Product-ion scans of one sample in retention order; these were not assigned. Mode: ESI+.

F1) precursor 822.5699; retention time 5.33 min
mz|int %
184.0736|12.0
220.1724|1.2
701.5472|1.0
720.5481|1.0
724.5496|2.6
762.4843|1.0
763.4882|4.3
804.5733|1.0
819.8981|1.7
822.5609|100.0

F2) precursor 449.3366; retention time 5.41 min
mz|int %
59.0625|86.9
370.2481|5.5
419.2278|5.8
432.3426|11.8
432.3584|16.7
449.3380|100.0

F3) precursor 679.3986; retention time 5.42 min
mz|int %
59.0633|8.3
60.0821|0.7
125.0032|0.9
184.0734|19.1
185.0764|3.9
621.3462|8.4
679.3940|100.0

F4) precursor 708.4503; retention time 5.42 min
mz|int %
88.1132|16.5
184.0729|8.2
488.4842|6.4
525.5010|5.8
593.5079|3.8
621.3427|16.1
649.4905|4.4
678.9938|6.8
704.5374|6.0
708.4506|100.0

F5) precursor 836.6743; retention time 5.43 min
mz|int %
165.0906|22.4
184.0726|12.9
429.3755|24.0
494.4912|4.6
512.5082|4.5
776.4820|4.9
777.4501|3.8
778.5399|100.0
818.5980|5.0
836.6668|15.2

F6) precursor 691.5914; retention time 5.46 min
mz|int %
124.9994|2.9
184.0734|100.0
185.0770|32.5
186.0767|14.2
673.5536|5.2
689.3363|2.0

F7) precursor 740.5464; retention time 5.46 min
mz|int %
88.1134|18.3
184.0726|19.1
185.0828|5.3
309.1265|6.8
681.4496|5.1
691.5687|7.7
708.5233|5.2
740.5366|100.0

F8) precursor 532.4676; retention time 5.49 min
mz|int %
60.0841|9.1
102.1280|100.0
143.0157|8.0
413.2988|3.4
431.3540|17.4
515.3457|5.7
515.3979|34.3
532.4659|87.5

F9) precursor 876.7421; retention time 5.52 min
mz|int %
165.0900|53.1
429.2343|48.8
429.2518|14.9
429.3714|48.8
430.2451|34.2
431.3560|32.7
599.4968|14.1
603.5230|23.0
859.5387|23.3
876.7552|100.0

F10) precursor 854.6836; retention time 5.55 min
mz|int %
149.0235|18.5
167.0332|5.6
261.1483|3.3
279.1600|8.4
391.2845|100.0
408.3091|2.8
429.3723|33.3
464.4078|2.3
810.4954|4.6
854.6846|4.3

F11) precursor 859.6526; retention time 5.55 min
mz|int %
184.0723|7.1
301.1415|2.3
413.2654|100.0
469.3661|15.6
859.6547|60.4

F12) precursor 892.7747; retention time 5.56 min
mz|int %
165.0910|32.7
429.3708|54.9
446.4014|9.0
613.5179|20.6
614.5191|36.7
615.5238|100.0
805.5551|12.9
875.5374|7.5
875.5670|14.2
892.7780|23.5

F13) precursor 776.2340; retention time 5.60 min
mz|int %
281.0514|13.7
341.0177|12.6
355.0701|41.4
371.1020|38.1
429.0887|22.0
445.1201|21.7
503.1071|14.6
730.5400|15.5
741.1945|16.2
776.2316|100.0

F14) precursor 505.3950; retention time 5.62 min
mz|int %
59.0640|79.6
156.1351|69.0
167.0701|47.6
238.1223|63.9
313.1051|48.8
326.3153|87.3
423.4073|71.0
427.3541|71.4
428.3729|100.0
445.3753|58.3

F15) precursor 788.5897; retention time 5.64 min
mz|int %
184.0740|15.6
730.5394|100.0
788.5856|45.7

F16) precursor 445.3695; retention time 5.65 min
mz|int %
139.0793|17.8
151.0750|19.8
165.0918|18.1
185.1164|21.9
203.1050|22.9
307.2953|17.6
417.3658|36.1
428.3646|45.8
428.3913|16.6
445.3702|100.0

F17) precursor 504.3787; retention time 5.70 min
mz|int %
156.1376|18.9
165.0888|4.3
220.1028|3.7
220.1150|8.1
238.1214|27.3
325.3078|14.3
422.3901|8.3
422.3992|12.0
445.3691|7.1
504.3800|100.0

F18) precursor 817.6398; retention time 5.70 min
mz|int %
184.0724|27.4
217.1601|3.0
219.1741|8.6
470.2209|4.2
576.2730|4.8
730.5374|100.0
758.5691|3.9
759.5657|14.2
759.5901|5.2
817.6456|21.9

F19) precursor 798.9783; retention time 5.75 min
mz|int %
149.0239|26.9
184.0730|64.9
391.2809|100.0
483.3657|17.2
613.5120|14.2
740.5594|21.3
745.5906|9.4
745.6369|9.4
763.6202|20.6
780.5531|22.4

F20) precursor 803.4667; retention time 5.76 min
mz|int %
203.1429|2.2
219.1746|100.0
220.1777|69.9
221.1806|15.5
620.4674|2.0
730.4641|2.7
744.4581|3.0
785.5310|3.9
786.5286|22.8

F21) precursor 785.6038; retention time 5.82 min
mz|int %
184.0733|10.6
185.0757|3.4
542.4901|6.7
666.4836|17.7
725.5569|100.0
726.4865|2.6

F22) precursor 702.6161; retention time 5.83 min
mz|int %
184.0725|100.0
371.1042|5.4
371.1236|9.1

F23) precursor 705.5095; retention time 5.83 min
mz|int %
125.0000|3.2
184.0735|100.0
185.0766|32.3
186.0775|12.9
687.5702|3.7

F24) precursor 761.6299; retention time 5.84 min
mz|int %
184.0723|36.6
703.5740|100.0
756.5638|2.4
761.6226|8.8

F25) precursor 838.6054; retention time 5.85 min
mz|int %
184.0739|17.5
780.5504|100.0
838.6029|15.3

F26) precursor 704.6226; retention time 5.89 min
mz|int %
86.0980|2.9
125.0002|6.2
184.0737|100.0
185.0765|40.9
686.5670|9.9
702.3132|6.2

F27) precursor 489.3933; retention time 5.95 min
mz|int %
107.0834|3.9
131.0872|15.2
165.0934|9.7
177.0981|15.1
191.1819|2.6
233.1559|8.7
235.1687|2.9
317.2455|10.1
429.3781|100.0
489.3879|73.9

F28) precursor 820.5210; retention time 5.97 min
mz|int %
124.9959|0.9
162.9568|1.1
184.0728|8.6
185.0771|2.2
586.5338|1.4
637.4342|1.5
706.5151|2.1
761.4490|12.2
761.4944|0.8
820.5255|100.0

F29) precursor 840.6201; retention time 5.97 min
mz|int %
184.0737|14.0
782.5674|100.0
840.6126|21.8

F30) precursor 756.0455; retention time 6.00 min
mz|int %
184.0736|100.0
549.4833|5.1
550.4870|7.7
571.4777|6.5
572.4775|16.4
679.4470|5.7
696.4668|38.0
696.5530|5.8
728.5395|10.3
756.0477|63.9

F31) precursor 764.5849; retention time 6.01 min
mz|int %
184.0733|27.5
337.2730|7.7
579.5343|7.0
623.5018|100.0
706.5398|10.1

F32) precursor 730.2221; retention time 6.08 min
mz|int %
125.0008|3.1
184.0739|100.0
711.5768|3.0

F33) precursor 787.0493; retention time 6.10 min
mz|int %
86.1000|4.1
184.0726|36.1
185.0758|9.1
186.0799|7.2
367.1909|4.6
478.3230|6.6
550.3325|7.3
732.5515|4.1
784.0604|2.8
787.0569|100.0

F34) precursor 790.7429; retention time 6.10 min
mz|int %
184.0733|34.2
369.3518|100.0
386.3795|2.5
404.3890|32.5
649.5203|9.2
732.5499|97.5

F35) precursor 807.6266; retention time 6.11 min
mz|int %
86.0983|2.9
125.0008|6.5
184.0738|100.0
185.0766|38.6
496.3391|2.1
497.3423|2.1
804.9780|16.1

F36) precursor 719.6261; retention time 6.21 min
mz|int %
125.0015|3.4
184.0733|100.0
185.0771|31.9
186.0770|11.3
701.5908|6.0
717.3054|2.1

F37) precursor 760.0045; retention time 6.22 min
mz|int %
86.0981|4.3
125.0006|10.2
184.0735|100.0
184.9625|4.8
185.0761|36.4
496.3395|2.2
497.3429|2.8
757.1344|10.8

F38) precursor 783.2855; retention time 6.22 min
mz|int %
86.0978|2.5
125.0000|4.7
184.0735|100.0
185.0762|5.0
780.0518|2.0

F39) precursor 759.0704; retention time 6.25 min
mz|int %
86.0982|5.5
125.0004|12.5
166.0626|2.3
184.0734|100.0
184.8499|3.3
184.9623|4.9
185.0697|4.1
185.1682|2.6
496.3394|5.0
756.1350|9.5

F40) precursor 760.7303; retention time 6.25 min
mz|int %
86.0978|2.7
125.0003|6.8
184.0734|100.0
185.0762|55.5
186.0780|29.0
758.1312|12.5

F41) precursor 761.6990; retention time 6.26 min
mz|int %
124.9992|3.5
184.0733|100.0
185.0762|45.1
186.0777|33.4
187.0800|4.7
759.1301|3.7

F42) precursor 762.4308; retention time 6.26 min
mz|int %
125.0009|4.8
184.0734|100.0
185.0766|42.6
186.0785|35.6
187.0805|7.4
758.5679|5.9
759.5673|4.6
760.1122|3.4

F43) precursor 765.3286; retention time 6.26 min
mz|int %
578.3426|2.2
579.5305|39.2
580.5359|20.4
623.5009|65.4
624.5061|100.0
758.5707|12.5

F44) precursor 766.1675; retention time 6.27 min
mz|int %
184.0730|5.0
579.5287|3.3
580.5344|36.5
581.5212|2.8
623.4972|9.0
624.5056|100.0
625.5066|9.2
756.5461|2.4
758.5843|2.4

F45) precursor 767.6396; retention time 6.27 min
mz|int %
184.0732|30.3
185.0758|2.0
758.5660|100.0
759.5701|61.1

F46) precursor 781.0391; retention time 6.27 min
mz|int %
146.9801|4.2
184.0726|85.0
185.0758|13.2
575.4951|6.7
597.4854|28.0
721.4729|22.6
758.5659|57.6
759.5667|100.0
760.5708|68.2
761.5786|22.9

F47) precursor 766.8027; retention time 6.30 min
mz|int %
184.0731|63.0
579.5345|6.9
580.5373|9.7
581.5382|54.3
623.5019|8.3
624.5029|12.2
625.5090|100.0
758.5645|50.1

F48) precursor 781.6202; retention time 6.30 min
mz|int %
184.0733|67.6
185.0767|5.1
597.4824|4.0
598.4875|14.4
722.4799|20.8
758.5692|23.5
759.5707|37.2
760.5709|25.9
761.5720|9.7
781.6144|100.0

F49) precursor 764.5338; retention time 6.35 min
mz|int %
579.5322|100.0
623.5004|57.9
764.5300|76.9

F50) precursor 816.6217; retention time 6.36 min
mz|int %
184.0735|30.5
631.5524|2.1
758.5648|100.0
782.5601|2.1
784.5848|5.7
806.5616|2.9
808.5807|9.1
809.5819|2.7

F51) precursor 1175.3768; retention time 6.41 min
mz|int %
184.0731|9.5
746.5660|19.0
747.5746|17.7
758.5671|27.8
782.5654|14.2
784.5809|100.0
785.5873|45.8
786.5897|12.6
806.5691|5.3
808.5859|25.2

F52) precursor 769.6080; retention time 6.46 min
mz|int %
184.0733|27.4
185.0766|4.9
186.0785|2.7
579.5347|13.1
580.5340|100.0
626.5161|2.8
628.5305|11.5
752.5518|6.3
753.5831|2.5

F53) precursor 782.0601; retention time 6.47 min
mz|int %
184.0732|100.0
185.0772|6.3
579.5357|5.2
758.5594|10.0
758.5920|3.3
759.5652|27.3
760.5714|13.7
761.5759|6.3
772.5778|10.2
773.5985|6.8

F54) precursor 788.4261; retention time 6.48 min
mz|int %
125.0012|2.3
184.0730|80.2
185.0762|18.9
186.0780|13.0
772.5823|53.1
773.5841|100.0
774.5893|44.6
784.5823|52.7
785.5859|89.0
786.5902|54.1

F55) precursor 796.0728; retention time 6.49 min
mz|int %
184.0731|51.2
185.0764|5.3
579.5330|100.0
747.4982|8.1
766.5717|14.2
778.5573|11.9
784.5826|35.3
785.5885|22.6
786.5867|5.7
787.5991|6.6

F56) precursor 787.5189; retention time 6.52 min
mz|int %
124.9999|3.0
184.0736|100.0
185.0769|28.6
186.0787|18.2
187.0803|2.1
772.5825|57.5
773.5878|6.8
784.5851|62.3
785.5861|10.5

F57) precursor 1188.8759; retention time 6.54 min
mz|int %
184.0727|20.8
766.5729|54.7
767.5770|26.9
772.5813|15.2
784.5814|100.0
785.5897|63.9
792.5880|22.1
808.5852|34.3
809.5817|22.6
810.6021|29.8

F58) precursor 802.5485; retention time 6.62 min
mz|int %
184.0725|25.9
744.5784|11.0
744.6027|3.1
760.5891|4.1
768.5873|7.8
769.5850|2.9
772.5616|3.0
775.6225|2.6
794.5342|1.9
802.5479|100.0

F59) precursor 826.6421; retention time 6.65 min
mz|int %
184.0738|52.1
186.0763|2.1
616.5927|8.1
628.6116|3.9
762.5740|3.2
762.6052|3.2
766.5980|19.5
768.5858|100.0
826.6515|60.3

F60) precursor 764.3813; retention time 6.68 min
mz|int %
124.9997|5.0
184.0731|100.0
185.0759|38.9
186.0765|32.6
187.0807|6.1
579.5329|15.5
744.5782|4.6
760.5809|16.9
761.5814|8.1
762.5827|6.3

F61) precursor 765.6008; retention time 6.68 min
mz|int %
184.0724|8.5
185.0765|6.2
186.0800|7.1
187.0802|3.9
579.5275|3.1
579.5518|2.7
580.5356|18.9
580.6080|0.8
624.5280|1.2
765.5963|100.0

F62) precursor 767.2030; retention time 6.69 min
mz|int %
86.1004|4.7
124.9986|6.9
184.0730|100.0
341.3053|9.9
625.5175|88.4
626.5211|16.1
626.5341|6.7
707.4915|4.3
757.6220|16.2
760.5789|38.0

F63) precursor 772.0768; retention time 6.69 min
mz|int %
125.0004|4.6
184.0735|100.0
185.0751|15.6
504.3439|7.3
599.5047|6.0
723.4937|7.9
760.5822|32.6
761.5897|20.1
764.6011|6.3
772.0741|10.0

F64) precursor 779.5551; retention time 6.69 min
mz|int %
184.0744|7.7
478.3287|14.0
504.3443|21.5
577.5222|4.0
651.4331|7.8
720.5238|4.9
760.5964|9.2
761.5719|2.5
761.6010|7.6
779.5588|100.0

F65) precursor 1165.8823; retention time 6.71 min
mz|int %
184.0728|10.5
760.5818|100.0
761.5873|40.5
794.6050|2.3
810.5966|45.6
810.6923|2.7
811.5971|20.0

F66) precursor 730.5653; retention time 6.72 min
mz|int %
184.0732|20.3
362.2820|1.5
589.5190|74.6
730.5634|100.0

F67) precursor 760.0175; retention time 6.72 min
mz|int %
125.0006|2.5
184.0738|100.0
185.0761|10.7
186.0777|2.6

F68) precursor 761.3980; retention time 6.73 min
mz|int %
86.0979|2.4
125.0004|4.6
184.0737|100.0
185.0764|9.3
759.1409|2.1

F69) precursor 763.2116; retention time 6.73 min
mz|int %
86.0974|2.2
125.0000|3.9
184.0738|100.0
185.0769|28.9
186.0778|11.6
760.1403|2.8

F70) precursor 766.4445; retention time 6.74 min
mz|int %
184.0736|100.0
186.0838|12.5
577.5270|16.5
580.5461|9.2
581.5453|14.4
625.5164|82.5
723.4868|8.2
749.5966|8.3
760.5848|13.6
761.5858|24.5

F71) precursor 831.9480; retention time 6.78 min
mz|int %
184.0737|62.0
185.0779|3.5
810.5955|100.0
811.5997|94.3

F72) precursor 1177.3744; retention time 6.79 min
mz|int %
184.0739|14.1
748.5817|14.6
760.5842|100.0
761.5845|25.9
786.5994|91.1
787.6058|22.4
810.6008|41.7
811.5919|14.1
834.5971|35.8
1177.3738|46.0

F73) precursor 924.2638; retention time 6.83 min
mz|int %
281.0522|7.2
341.0070|19.0
355.0721|71.0
371.1046|58.4
429.0846|33.3
445.1205|31.8
810.6011|21.5
836.6165|8.9
889.2618|33.7
924.2702|100.0

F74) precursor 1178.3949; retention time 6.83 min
mz|int %
184.0743|12.5
760.5837|76.3
784.5887|3.7
786.6000|100.0
787.6016|23.6
788.6019|5.5
810.5973|83.1
811.5834|5.4
811.6138|4.9
1178.3873|5.2

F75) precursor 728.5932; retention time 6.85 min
mz|int %
264.2684|48.4
337.2726|28.2
338.2797|51.7
339.2809|17.9
391.2828|36.8
392.2798|17.9
548.5347|49.5
587.5330|82.8
710.6012|100.0
728.5880|43.8

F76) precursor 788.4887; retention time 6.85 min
mz|int %
86.0976|2.4
125.0004|4.1
184.0738|100.0
185.0765|22.6
186.0773|6.2
786.0702|2.6

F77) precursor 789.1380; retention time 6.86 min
mz|int %
86.0978|2.2
125.0003|4.1
184.0736|100.0
185.0766|29.7
186.0777|10.8
786.0754|3.4

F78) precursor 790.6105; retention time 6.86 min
mz|int %
184.0733|14.6
185.0757|6.9
186.0770|5.4
187.0814|1.4
605.5469|1.2
788.1562|0.5
790.6099|100.0

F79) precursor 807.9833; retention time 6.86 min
mz|int %
184.0732|44.8
185.0772|3.9
786.5983|100.0
787.6032|93.2
788.6063|2.7

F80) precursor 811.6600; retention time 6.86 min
mz|int %
86.0978|2.7
125.0003|4.8
184.0736|100.0
185.0766|31.5
808.9980|13.0

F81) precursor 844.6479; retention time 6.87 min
mz|int %
184.0728|18.0
786.5941|100.0

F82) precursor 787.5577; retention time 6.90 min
mz|int %
86.0979|2.7
125.0001|6.5
184.0734|100.0
185.0763|28.8
785.0724|8.4

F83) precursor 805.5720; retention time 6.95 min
mz|int %
184.0723|9.9
502.3291|11.5
506.3575|9.4
603.5337|5.2
663.4323|8.0
665.4610|3.4
782.5960|2.8
786.5943|4.6
786.6149|3.5
805.5726|100.0

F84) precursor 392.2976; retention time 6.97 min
mz|int %
149.0233|100.0
150.0271|47.0
167.0331|17.1
168.0387|9.8
279.1646|2.1
289.9609|6.5

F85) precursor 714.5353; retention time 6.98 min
mz|int %
121.1069|1.8
293.2711|1.4
293.2832|1.1
337.2726|51.9
339.2855|1.5
378.2755|26.5
460.2754|1.8
573.5256|22.8
714.5361|100.0

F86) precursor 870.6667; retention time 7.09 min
mz|int %
184.0729|11.5
812.6154|100.0
870.6637|22.0

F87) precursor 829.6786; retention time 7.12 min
mz|int %
184.0736|28.0
185.0764|1.7
463.3376|1.6
769.5772|2.3
769.5940|1.8
771.5869|2.6
771.6129|12.6
811.6653|1.1
812.6174|13.6
829.6721|100.0

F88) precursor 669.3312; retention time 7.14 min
mz|int %
252.2644|25.0
264.2694|100.0
282.2784|8.8
295.2958|3.0
311.2871|9.3
340.0019|12.9

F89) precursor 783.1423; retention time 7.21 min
mz|int %
184.0734|100.0
599.5556|16.2
629.5578|7.9
641.5508|13.2
723.5426|29.7
759.6335|23.7
760.5851|9.0
760.6271|9.2
762.6035|48.9
763.6070|16.8

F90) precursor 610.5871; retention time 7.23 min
mz|int %
59.0631|15.8
221.0836|5.3
313.2701|11.0
338.2755|13.1
355.0663|10.5
355.0814|7.6
574.5152|9.6
575.4958|100.0
575.5429|8.6
610.5884|73.2

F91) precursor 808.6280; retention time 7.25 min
mz|int %
184.0734|100.0
504.3503|8.5
625.5183|9.9
625.5725|40.6
667.5552|6.6
748.5670|7.0
749.5616|37.5
786.6416|7.2
788.6179|82.0
789.6194|8.5

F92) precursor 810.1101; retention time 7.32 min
mz|int %
184.0737|100.0
627.5480|14.0
750.5685|25.5
751.5225|13.9
785.6495|9.8
786.6256|17.8
788.6270|20.4
789.6198|27.8
790.6301|17.8
807.6237|9.0

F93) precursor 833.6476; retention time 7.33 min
mz|int %
184.0712|3.1
185.0743|1.0
579.5156|1.4
650.5809|18.7
730.4370|1.0
774.4949|0.6
774.5762|21.9
788.6258|0.8
833.6432|100.0

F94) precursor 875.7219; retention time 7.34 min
mz|int %
184.0742|16.0
788.6133|100.0

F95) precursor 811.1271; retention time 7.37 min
mz|int %
125.0005|2.5
184.0728|100.0
605.5507|2.3
627.5364|7.0
751.5215|10.1
788.6128|3.0
793.6555|3.4

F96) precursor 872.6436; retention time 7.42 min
mz|int %
184.0729|18.8
219.1735|3.5
220.1753|1.1
785.6487|1.0
814.6299|46.3
855.5970|1.1
872.6509|100.0

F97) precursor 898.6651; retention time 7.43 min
mz|int %
184.0739|13.0
184.0968|0.6
588.4149|0.8
811.5964|0.6
811.6672|12.3
840.6400|10.6
898.6592|100.0

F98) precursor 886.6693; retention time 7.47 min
mz|int %
184.0739|31.4
616.3710|7.0
703.5648|13.9
798.6457|10.9
799.6542|100.0
826.5614|7.6
826.5857|9.2
827.5430|21.0
828.6530|8.3
859.3136|8.0

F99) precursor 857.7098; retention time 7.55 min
mz|int %
184.0732|21.1
799.6605|100.0
857.7090|16.1

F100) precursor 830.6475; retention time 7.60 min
mz|int %
184.0737|43.4
185.0758|5.3
470.3316|2.0
647.5051|4.1
663.4516|2.4
770.6016|15.6
772.6194|100.0

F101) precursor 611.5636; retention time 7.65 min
mz|int %
266.9987|2.8
281.0530|3.0
313.2743|12.5
314.2752|12.5
337.2726|8.6
338.2769|11.5
355.0668|7.1
356.0693|12.8
575.4980|3.9
576.5037|100.0

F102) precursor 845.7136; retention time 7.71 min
mz|int %
184.0723|19.8
652.5925|2.5
666.6395|3.4
787.6656|100.0
828.6777|2.3
845.7178|13.2

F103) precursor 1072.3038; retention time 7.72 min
mz|int %
266.9999|1.2
281.0530|2.4
341.0198|2.1
355.0713|17.2
371.1007|14.3
429.0878|8.3
445.1186|9.1
503.1088|3.8
1037.2700|7.9
1072.3007|100.0

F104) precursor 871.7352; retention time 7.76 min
mz|int %
184.0736|17.2
811.6533|2.4
813.6827|100.0
871.7350|11.7

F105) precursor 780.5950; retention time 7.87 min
mz|int %
335.3351|1.5
361.2751|23.8
420.3239|15.9
484.2839|3.6
597.4910|0.9
639.5706|8.7
721.4965|0.9
762.5504|0.9
762.6014|1.2
780.5837|100.0

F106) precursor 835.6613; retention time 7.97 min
mz|int %
184.0742|2.4
630.6016|0.6
652.5978|13.0
776.5873|21.2
835.6570|100.0

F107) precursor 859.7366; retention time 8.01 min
mz|int %
184.0730|23.7
801.6816|100.0

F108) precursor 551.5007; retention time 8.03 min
mz|int %
67.0564|2.1
133.0674|1.0
175.1457|2.2
239.2364|2.6
495.2639|1.9
551.4968|100.0

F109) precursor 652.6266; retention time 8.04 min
mz|int %
59.0631|16.3
337.2722|24.5
355.2799|29.5
355.3102|12.4
379.2782|55.5
575.5021|25.1
617.5140|18.4
617.5449|9.2
634.5997|13.5
652.6302|100.0

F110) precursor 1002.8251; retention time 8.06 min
mz|int %
149.0234|14.2
261.1493|4.8
279.1592|8.0
313.2735|11.4
339.2907|12.1
391.2839|100.0
577.5183|73.5
595.5271|6.7
612.5549|51.4
1002.8276|21.7

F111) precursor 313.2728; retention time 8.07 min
mz|int %
91.0556|31.3
91.0927|2.9
149.0245|35.1
205.0858|12.6
222.7931|3.3
222.8963|3.3
227.1789|4.5
239.2398|3.5
277.2171|3.7
313.2740|100.0

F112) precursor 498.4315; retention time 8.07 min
mz|int %
70.0678|11.8
71.0879|4.4
165.0896|37.2
372.9733|2.5
429.3856|13.5
498.4279|100.0

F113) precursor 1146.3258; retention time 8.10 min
mz|int %
281.0519|2.9
341.0143|2.8
355.0705|12.1
371.1009|12.2
429.0883|11.3
445.1184|8.4
503.1076|4.1
519.1357|2.4
1111.2875|11.1
1146.3231|100.0

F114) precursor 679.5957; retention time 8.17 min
mz|int %
59.0634|26.0
380.2856|4.3
382.2960|2.6
382.3195|1.7
602.5054|4.3
602.5470|2.2
662.5260|3.4
679.5924|100.0

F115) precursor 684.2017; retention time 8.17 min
mz|int %
207.0361|5.3
221.0852|8.0
281.0485|5.5
295.0983|4.9
341.0170|31.8
355.0709|27.0
359.0255|5.6
400.9894|5.7
429.0840|40.6
684.2048|100.0

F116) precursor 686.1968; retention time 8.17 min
mz|int %
221.0941|17.0
223.0801|3.7
342.0242|10.6
343.0102|11.4
355.0709|6.2
357.0653|9.3
429.1086|3.4
430.0940|14.4
431.0970|7.6
686.2031|100.0

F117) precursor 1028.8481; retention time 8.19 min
mz|int %
149.0260|10.5
279.1624|9.7
339.2904|12.1
391.2828|63.0
603.5338|100.0
621.5686|3.6
638.5725|42.4

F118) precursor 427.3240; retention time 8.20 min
mz|int %
162.9588|5.2
264.2664|13.3
418.3087|75.1
427.3295|100.0

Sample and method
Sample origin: Homo sapiens
Study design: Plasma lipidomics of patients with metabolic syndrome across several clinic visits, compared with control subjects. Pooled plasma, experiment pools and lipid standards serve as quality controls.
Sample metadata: material: plasma; clinical group: control
Study: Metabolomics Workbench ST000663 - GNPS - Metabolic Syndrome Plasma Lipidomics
